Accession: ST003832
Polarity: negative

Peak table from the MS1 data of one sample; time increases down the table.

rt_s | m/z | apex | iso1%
387 | 188.020 | 5.1e4 | -
387 | 316.037 | 5.1e4 | -
387 | 407.076 | 4.5e4 | -
387 | 272.040 | 4.2e4 | -
388 | 169.015 | 5.0e4 | -
389 | 509.079 | 6.5e4 | 27
390 | 439.055 | 6.3e4 | -
391 | 191.029 | 8.0e4 | -
391 | 163.033 | 7.3e4 | -
391 | 350.043 | 6.7e4 | -
391 | 135.045 | 4.8e4 | -
393 | 83.014 | 3.9e5 | -
393 | 178.051 | 1.8e5 | -
393 | 179.057 | 1.1e5 | -
393 | 435.040 | 1.1e5 | -
393 | 191.011 | 8.8e4 | -
393 | 412.074 | 8.3e4 | -
393 | 129.092 | 7.2e4 | -
393 | 453.051 | 7.1e4 | -
393 | 147.947 | 5.4e4 | -
393 | 123.057 | 5.2e4 | -
393 | 114.936 | 4.9e4 | -
393 | 432.119 | 4.7e4 | -
393 | 112.999 | 4.5e4 | -
393 | 143.035 | 4.0e4 | -
393 | 218.104 | 4.0e4 | -
394 | 243.051 | 4.2e4 | -
397 | 152.981 | 4.3e4 | -
399 | 393.049 | 4.3e5 | -
399 | 336.047 | 3.0e5 | -
399 | 334.059 | 2.0e5 | 10
399 | 465.051 | 1.7e5 | -
399 | 317.033 | 1.7e5 | -
399 | 443.069 | 1.2e5 | -
399 | 479.069 | 1.1e5 | -
399 | 163.018 | 9.7e4 | -
399 | 243.013 | 6.1e4 | -
399 | 333.063 | 5.9e4 | -
399 | 363.057 | 5.3e4 | -
399 | 145.010 | 5.3e4 | -
399 | 451.055 | 5.3e4 | -
399 | 109.041 | 4.4e4 | -
399 | 220.047 | 4.4e4 | -
399 | 162.041 | 4.2e4 | -
399 | 385.063 | 4.1e4 | -
399 | 171.067 | 4.0e4 | -
400 | 162.970 | 6.2e4 | -
402 | 159.015 | 6.6e4 | -
403 | 380.065 | 3.1e5 | 13
403 | 369.015 | 8.0e4 | -
403 | 841.157 | 5.7e4 | -
403 | 129.015 | 5.3e4 | -
405 | 407.046 | 7.7e4 | -
405 | 191.011 | 7.3e4 | -
405 | 379.059 | 6.4e4 | -
405 | 653.103 | 6.2e4 | 24
405 | 171.103 | 5.3e4 | -
405 | 112.999 | 4.7e4 | -
405 | 591.064 | 4.4e4 | -
405 | 169.015 | 4.2e4 | -
405 | 129.059 | 4.0e4 | -
406 | 172.958 | 6.7e4 | -
406 | 126.020 | 6.2e4 | -
406 | 157.087 | 5.9e4 | -
406 | 199.023 | 4.8e4 | -
406 | 190.008 | 3.9e4 | -
408 | 353.054 | 7.8e4 | -
408 | 621.077 | 6.3e4 | -
408 | 203.024 | 5.1e4 | -
409 | 163.032 | 7.5e4 | -
409 | 129.014 | 6.0e4 | -
409 | 137.025 | 4.0e4 | -
410 | 258.062 | 1.9e5 | 11
410 | 302.052 | 1.3e5 | -
410 | 274.057 | 1.3e5 | -
410 | 375.039 | 7.0e4 | -
410 | 347.043 | 6.0e4 | -
411 | 306.064 | 3.0e5 | -
411 | 134.046 | 2.0e5 | -
411 | 306.052 | 1.8e5 | -
412 | 305.068 | 8.4e4 | -
412 | 352.070 | 4.7e4 | -
414 | 308.052 | 6.8e4 | -
414 | 163.080 | 6.2e4 | -
415 | 623.092 | 8.0e4 | -
415 | 315.034 | 4.9e4 | -
417 | 392.073 | 1.1e5 | 16
417 | 377.035 | 4.0e4 | -
418 | 343.053 | 2.7e5 | 12
418 | 236.005 | 2.5e5 | -
418 | 163.018 | 1.1e5 | -
418 | 327.058 | 7.9e4 | -
418 | 464.086 | 4.1e4 | -
420 | 408.097 | 8.1e4 | -
421 | 120.070 | 4.5e5 | -
421 | 390.073 | 2.0e5 | -
421 | 809.129 | 1.1e5 | -
421 | 121.082 | 5.5e4 | -
423 | 141.017 | 2.5e5 | -
423 | 255.013 | 7.7e4 | -
423 | 325.042 | 7.6e4 | -
423 | 117.075 | 6.0e4 | -
423 | 202.027 | 5.1e4 | -
423 | 84.009 | 4.4e4 | -
424 | 162.970 | 6.2e4 | -
424 | 145.010 | 4.2e4 | -
426 | 292.032 | 5.2e4 | -
426 | 203.024 | 8.1e4 | -
426 | 310.050 | 7.3e4 | -
426 | 887.162 | 5.9e4 | -
426 | 217.083 | 5.8e4 | -
426 | 112.004 | 4.6e4 | -
426 | 641.102 | 4.5e4 | -
426 | 217.003 | 4.4e4 | -
426 | 112.040 | 4.2e4 | -
427 | 72.993 | 1.5e5 | -
427 | 354.069 | 1.1e5 | -
427 | 259.058 | 8.9e4 | -
427 | 499.094 | 4.5e4 | -
427 | 109.041 | 4.2e4 | -
427 | 194.989 | 4.0e4 | -
429 | 201.026 | 5.5e5 | -
429 | 855.136 | 1.5e5 | -
429 | 933.166 | 1.2e5 | -
429 | 519.079 | 1.1e5 | 15
429 | 915.155 | 7.7e4 | -
429 | 551.106 | 6.9e4 | -
429 | 854.139 | 5.9e4 | -
430 | 302.052 | 1.1e5 | 15
430 | 320.062 | 2.1e5 | -
430 | 307.068 | 2.0e5 | 13
430 | 338.074 | 2.0e5 | -
430 | 348.076 | 1.7e5 | -
430 | 335.080 | 8.0e4 | -
430 | 366.040 | 8.0e4 | -
430 | 932.169 | 6.2e4 | -
430 | 174.993 | 5.0e4 | -
430 | 318.065 | 4.8e4 | -
432 | 436.079 | 3.1e5 | -
432 | 493.101 | 1.6e5 | -
432 | 269.078 | 1.5e5 | 9
432 | 261.043 | 1.4e5 | -
432 | 305.070 | 1.2e5 | 8
432 | 250.057 | 7.6e4 | -
432 | 425.076 | 5.9e4 | -
432 | 369.015 | 4.8e4 | -
432 | 453.105 | 3.1e5 | -
432 | 134.049 | 2.6e5 | -
432 | 293.052 | 2.6e5 | 12
432 | 207.051 | 2.5e5 | -
432 | 231.051 | 2.0e5 | -
432 | 436.092 | 1.7e5 | -
432 | 491.085 | 1.5e5 | 22
432 | 351.058 | 1.3e5 | -
432 | 481.101 | 1.3e5 | -
432 | 319.050 | 1.3e5 | -
432 | 381.086 | 1.2e5 | -
432 | 291.053 | 1.2e5 | -
432 | 339.058 | 1.1e5 | -
432 | 192.034 | 6.7e4 | -
432 | 260.041 | 6.6e4 | -
432 | 435.095 | 6.3e4 | -
432 | 256.046 | 5.8e4 | -
432 | 361.042 | 5.5e4 | -
432 | 891.205 | 4.9e4 | -
432 | 125.036 | 4.8e4 | -
432 | 536.107 | 4.0e4 | -
433 | 337.053 | 1.3e5 | 8
433 | 415.074 | 1.2e5 | -
433 | 345.059 | 9.5e4 | -
433 | 468.105 | 7.9e4 | -
433 | 251.078 | 5.7e4 | -
433 | 369.068 | 5.7e4 | -
433 | 249.062 | 5.0e4 | -
433 | 349.044 | 4.4e4 | -
433 | 323.063 | 5.0e5 | 10
433 | 169.015 | 4.8e5 | -
433 | 407.065 | 3.6e5 | -
433 | 247.027 | 2.6e5 | -
433 | 394.069 | 2.1e5 | -
433 | 143.035 | 2.0e5 | -
433 | 142.015 | 1.7e5 | -
433 | 186.017 | 1.6e5 | -
433 | 116.035 | 1.5e5 | -
433 | 367.070 | 1.4e5 | -
433 | 118.015 | 1.4e5 | -
433 | 171.067 | 1.2e5 | -
433 | 323.079 | 7.0e4 | -
433 | 275.022 | 7.0e4 | -
433 | 132.030 | 6.7e4 | -
433 | 201.005 | 6.6e4 | -
433 | 347.079 | 6.4e4 | -
433 | 426.105 | 6.2e4 | -
433 | 406.068 | 6.1e4 | -
433 | 246.031 | 5.7e4 | -
433 | 142.051 | 5.2e4 | -
433 | 259.130 | 5.2e4 | -
433 | 363.075 | 5.1e4 | -
433 | 361.059 | 4.6e4 | -
433 | 435.060 | 4.4e4 | -
